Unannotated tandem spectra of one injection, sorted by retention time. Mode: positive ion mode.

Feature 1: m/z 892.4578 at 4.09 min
above 40% of base peak: 376.2225 | 10-40%: 213.1631,263.1378,377.2252,378.2355,480.2752,531.2496 | below 10%: 183.1481,199.1401,211.1438,261.1566,284.1311,375.2044,385.1956,481.2802,498.2933,532.2625,892.4489

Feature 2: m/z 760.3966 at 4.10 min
above 40% of base peak: 262.1184,269.1251,386.2019,471.2918,480.2746,499.2817 | 10-40%: 159.0939,211.1461,242.1485,263.1419,287.1388,329.1827,368.1879,383.2160,400.2183,454.2754,462.2595,481.2769

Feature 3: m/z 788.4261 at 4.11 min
above 40% of base peak: 242.1447,272.1616,370.2059,419.2284,462.2612,480.2751,489.2767,517.2704,538.2822 | 10-40%: 337.2505,344.1953,387.1599,472.2496,481.2833,482.2789,518.2788,539.2814,788.4319

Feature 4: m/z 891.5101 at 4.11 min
above 40% of base peak: 376.2221 | 10-40%: 213.1598,375.2029,377.2307,378.2354,462.2665,480.2780,505.2410 | below 10%: 126.0253,205.0962,206.0979,211.1450,247.1476,263.1357,264.1443,481.2685,498.2812,538.2901

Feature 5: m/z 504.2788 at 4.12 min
above 40% of base peak: 196.1434,197.1304,263.1380 | 10-40%: 86.1006,120.0826,126.0273,141.0670,169.1302,183.1154,185.1312,187.1429,198.1310,214.1539,227.1806,229.1559 | below 10%: 101.0791,213.1198,233.1662

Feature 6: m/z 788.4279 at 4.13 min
above 40% of base peak: 126.0259,480.2750,538.2786 | 10-40%: 148.0056,272.1532,337.2520,370.2104,419.2255,462.2609,472.2502,481.2730,482.2790,489.2799,502.2544,517.2656,520.2711,539.2897,788.4395

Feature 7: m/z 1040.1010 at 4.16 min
above 40% of base peak: 480.2755,516.2952,1031.5913,1032.5918 | 10-40%: 478.2607,481.2785,496.2704,498.2848,499.2932,514.2867,531.3071,532.3057,533.3176,538.2772,1029.5582,1030.5770,1033.5819,1034.5916

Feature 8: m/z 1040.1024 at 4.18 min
above 40% of base peak: 480.2770,1031.5938,1032.5919 | 10-40%: 462.2655,481.2785,496.2704,497.2740,498.2891,514.2814,516.2957,517.2965,533.3354,538.2836,1029.5746,1033.5956 | below 10%: 482.2698,536.2588,1011.5717

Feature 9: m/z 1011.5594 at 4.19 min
above 40% of base peak: 480.2737,496.2652 | 10-40%: 126.0196,462.2611,478.2600,481.2815,481.3132,482.2751,497.2698,498.2826,499.2932 | below 10%: 279.1717,460.2464,486.2448,516.2935,538.2885,757.3901,887.5366

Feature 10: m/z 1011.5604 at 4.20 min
above 40% of base peak: 480.2746,496.2707 | 10-40%: 462.2635,478.2640,497.2762,498.2870 | below 10%: 126.0252,460.2482,463.2813,464.2476,479.2666,481.2817,483.2848,498.2380,499.2970,887.5714,995.0079,1011.5596

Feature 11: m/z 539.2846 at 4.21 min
above 40% of base peak: 148.0064,502.2568 | 10-40%: 229.1543,480.2626,484.2475,518.2639,520.2668,521.2766,522.2656,536.2652,537.2495,539.2855 | below 10%: 129.1052,213.1621,215.1404,412.2531,462.2621,520.2220

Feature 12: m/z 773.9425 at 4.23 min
above 40% of base peak: 480.2750,496.2682 | 10-40%: 462.2646,463.2639,478.2568,481.2764,482.2763,497.2709,498.2832,516.2962 | below 10%: 126.0248,337.2468,355.2625,479.2613,499.2912,500.2838,514.2837,517.3068

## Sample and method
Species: Mus musculus
Acquired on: maXis 4G
Extract: methanol-water (7:3)
Treatment: taurocholic acid gavage
Material: jejunum
Project: Bile acids gavage experiment
Accession: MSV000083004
